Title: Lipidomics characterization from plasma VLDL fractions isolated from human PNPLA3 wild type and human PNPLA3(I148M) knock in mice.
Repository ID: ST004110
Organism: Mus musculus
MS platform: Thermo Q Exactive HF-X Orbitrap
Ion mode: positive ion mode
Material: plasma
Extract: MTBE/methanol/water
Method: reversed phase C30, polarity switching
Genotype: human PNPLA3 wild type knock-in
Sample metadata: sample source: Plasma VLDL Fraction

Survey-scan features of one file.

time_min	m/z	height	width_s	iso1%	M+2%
23.83	908.9744	3.2e5	104	-	-
23.83	668.6178	2.0e5	101	-	-
23.83	224.9048	1.9e5	9	-	-
23.83	1096.1085	1.9e5	19	-	-
23.83	214.0897	1.6e5	5	-	-
23.83	271.1763	1.5e5	9	-	-
23.85	219.1451	3.2e5	149	-	-
23.85	658.5103	2.1e5	38	-	-
23.85	222.1348	1.9e5	31	-	-
23.86	343.2241	1.8e5	18	-	-
23.86	1056.0423	1.7e5	14	-	-
23.86	211.0964	1.6e5	20	-	-
23.86	309.1533	1.5e5	17	-	-
23.86	297.1669	1.4e5	6	-	-
23.86	371.1021	1.4e5	11	-	-
23.88	725.6880	2.2e5	97	-	-
23.88	407.3347	1.7e5	13	-	-
23.88	341.1933	1.4e5	10	-	-
23.89	791.6897	1.9e5	35	-	-
23.89	229.1047	1.5e5	8	-	-
23.89	214.1801	1.5e5	11	-	-
23.89	582.5643	1.4e5	10	-	-
23.89	335.9780	1.3e5	14	-	-
23.89	357.1520	1.3e5	9	-	-
23.91	766.7178	2.9e5	146	-	-
23.91	1044.0310	2.2e5	28	-	-
23.91	301.1262	2.2e5	104	-	-
23.91	246.1202	2.2e5	38	-	-
23.91	420.3317	1.9e5	26	-	-
23.91	522.5088	1.8e5	19	-	-
23.91	224.9024	1.7e5	6	-	-
23.91	217.1198	1.5e5	16	-	-
23.91	1182.1850	1.5e5	10	-	-
23.91	834.8473	1.2e5	6	-	-
23.92	278.2689	2.0e5	68	-	-
23.92	593.5688	1.9e5	23	-	-
23.92	859.7616	1.9e5	32	-	-
23.92	496.3844	1.6e5	13	-	-
23.94	335.2187	1.8e5	27	-	-
23.94	204.1240	1.6e5	7	-	-
23.95	325.1982	2.1e5	96	-	-
23.95	207.1493	1.6e5	32	-	-
23.95	577.5125	1.5e5	8	-	-
23.96	295.2127	2.3e5	88	-	-
23.96	365.1922	2.0e5	40	-	-
23.96	248.1241	2.0e5	68	-	-
23.96	275.1465	1.9e5	10	-	-
23.96	263.1865	1.7e5	10	-	-
23.98	551.2407	3.1e5	146	-	-
23.98	744.6742	2.0e5	10	-	-
23.98	589.6034	1.9e5	10	-	-
23.98	677.6630	1.7e5	12	-	-
23.99	1126.1212	3.6e5	185	-	-
23.99	1100.0924	2.1e5	16	-	-
23.99	524.3672	1.7e5	5	-	-
24.01	210.0985	2.0e5	20	-	-
24.01	229.1048	1.6e5	8	-	-
24.01	209.1648	1.5e5	13	-	-
24.01	210.1042	1.2e5	10	-	-
24.02	542.4267	2.0e5	146	-	-
24.02	408.3322	1.8e5	66	-	-
24.02	323.1825	1.8e5	65	-	-
24.02	278.1600	1.6e5	21	-	-
24.02	969.9986	1.6e5	7	-	-
24.02	785.8226	1.5e5	7	-	-
24.02	295.1510	1.3e5	5	-	-
24.02	392.2880	1.3e5	5	-	-
24.04	686.4395	1.7e5	8	-	-
24.04	329.2447	1.5e5	17	-	-
24.04	293.1722	1.2e5	8	-	-
24.05	1013.9969	2.1e5	10	61	-
24.05	267.1434	1.7e5	40	-	-
24.05	357.1519	1.4e5	13	-	-
24.05	815.7174	1.4e5	6	-	-
24.05	238.1913	1.3e5	8	-	-
24.07	263.0815	1.9e5	109	-	-
24.07	214.1801	1.8e5	23	-	-
24.07	475.3934	1.5e5	10	-	-
24.07	453.3247	1.5e5	4	-	-
24.07	224.9012	1.4e5	4	-	-
24.08	663.6410	1.8e5	9	-	-
24.08	360.3235	1.7e5	21	-	-
24.08	372.2800	1.7e5	11	-	-
24.08	276.1567	1.5e5	6	-	-
24.08	378.3207	1.4e5	10	-	-
24.08	275.1465	1.4e5	7	-	-
24.10	806.8146	1.2e5	4	-	-
24.11	1096.1091	1.9e5	10	-	-
24.11	778.7839	1.5e5	8	-	-
24.11	293.2085	1.5e5	11	-	-
24.13	272.1547	3.6e5	150	-	-
24.13	270.1559	1.8e5	31	-	-
24.13	272.1856	1.7e5	22	-	-
24.13	740.7010	1.7e5	9	-	-
24.13	257.1358	1.7e5	7	-	-
24.13	332.1487	1.7e5	7	-	-
24.13	338.2172	1.4e5	6	-	-
24.13	323.2439	1.3e5	8	-	-
24.14	1049.1313	3.1e5	83	-	-
24.14	266.1727	3.0e5	147	-	-
24.15	221.1758	1.8e5	22	-	-
24.15	571.4613	1.7e5	21	-	-
24.15	735.6375	1.6e5	16	-	-
24.17	207.0851	4.0e5	150	-	-
24.17	1077.1613	2.2e5	38	-	-
24.17	224.9050	1.5e5	4	-	-
24.17	212.1757	1.5e5	5	-	-
24.18	1127.1239	3.2e5	196	-	-
24.18	222.1713	2.0e5	38	-	-
24.18	1056.0418	1.9e5	8	-	-
24.18	297.1670	1.9e5	25	-	-
24.18	830.7098	1.5e5	8	-	-
24.18	310.1121	1.3e5	16	-	-
24.20	744.6741	2.3e5	5	-	-
24.20	308.2431	2.2e5	222	-	-
24.20	213.1710	1.7e5	9	-	-
24.20	859.7619	1.6e5	14	-	-
24.20	619.5960	1.5e5	9	-	-
24.20	339.2138	1.3e5	6	-	-
24.21	719.6499	2.1e5	70	-	-
24.21	1078.1651	1.8e5	24	-	-
24.21	969.9976	1.8e5	21	-	-
24.21	255.1449	1.7e5	20	-	-
24.21	251.1252	1.6e5	35	-	-
24.21	407.3349	1.4e5	10	-	-
24.21	453.3979	1.4e5	7	-	-
24.23	337.1044	3.5e5	150	-	-
24.23	989.8625	2.9e5	144	-	-
24.23	761.6708	2.9e5	143	-	-
24.23	1155.1555	2.6e5	178	-	-
24.23	751.6327	2.6e5	139	-	-
24.24	1021.1021	3.9e5	150	80	-
24.24	659.6039	2.6e5	236	-	-
24.24	577.5692	2.5e5	163	-	-
24.24	1128.1247	2.3e5	5	-	-
24.24	341.1569	2.2e5	38	-	-
24.24	356.2852	2.1e5	56	-	-
24.24	277.2019	2.1e5	13	-	-
24.24	522.5083	1.5e5	13	-	-
24.26	743.6774	2.2e5	45	-	-
24.26	258.1561	1.9e5	12	-	-
24.26	1068.0775	1.8e5	45	-	-
24.26	210.0849	1.8e5	36	-	-
24.26	214.0896	1.7e5	7	-	-
24.26	295.1511	1.5e5	15	-	-
24.26	235.1912	1.5e5	5	-	-
24.27	230.1751	1.5e5	6	-	-
24.29	806.8157	1.7e5	6	-	-
24.29	248.1242	1.5e5	5	-	-
24.29	228.1455	1.5e5	4	-	-
24.30	1044.0306	1.9e5	19	-	-
24.31	748.5246	3.0e5	148	-	-
24.31	1013.9966	1.8e5	14	-	-
24.31	393.2974	1.7e5	4	-	-
24.31	730.6575	1.4e5	7	-	-
24.31	321.2643	1.3e5	5	-	-
24.31	325.2597	1.2e5	6	-	-
24.33	268.1397	1.8e5	41	-	-
24.33	220.1057	1.8e5	20	-	-
24.33	1096.1087	1.6e5	6	-	-
24.34	372.2802	1.9e5	13	-	-
24.34	224.9018	1.8e5	10	-	-
24.34	293.2086	1.6e5	17	-	-
24.34	305.1573	1.5e5	9	-	-
24.34	1069.0821	1.3e5	4	-	-
24.36	341.1116	2.7e5	216	-	-
24.36	1050.1338	2.4e5	150	-	-
24.36	339.1774	1.9e5	81	-	-
24.36	1012.0157	1.7e5	4	-	-
24.36	524.3674	1.6e5	19	-	-
24.36	357.1518	1.5e5	17	-	-
24.36	421.3649	1.4e5	8	-	-
24.36	279.1576	1.4e5	5	-	-
24.37	1183.1855	2.0e5	14	-	-
24.37	791.6896	1.8e5	21	-	-
24.37	213.1710	1.6e5	28	-	-
24.37	245.1360	1.5e5	10	-	-
24.37	619.5960	1.4e5	4	-	-
24.37	496.3845	1.4e5	15	-	-
24.39	217.1197	1.9e5	34	-	-
24.39	669.6283	1.8e5	20	-	-
24.39	419.3151	1.8e5	45	-	-
24.39	271.1764	1.7e5	21	-	-
24.39	549.4817	1.6e5	13	-	-
24.39	621.6003	1.6e5	24	-	-
24.39	281.1721	1.4e5	17	-	-
24.40	694.6900	2.1e5	38	-	-
24.40	283.1872	1.6e5	14	-	-
24.40	278.2688	1.5e5	9	-	-
24.40	264.1811	1.4e5	12	-	-
24.40	252.1810	1.3e5	11	-	-
24.42	413.2660	4.5e5	145	-	-
24.42	243.1565	2.1e5	40	-	-
24.42	466.3757	2.1e5	12	-	-
24.42	248.1119	2.0e5	46	-	-
24.42	293.1970	1.9e5	11	-	-
24.42	522.5084	1.8e5	8	-	-
24.42	561.5718	1.7e5	14	-	-
24.42	267.1432	1.7e5	15	-	-
24.42	224.1500	1.7e5	8	-	-
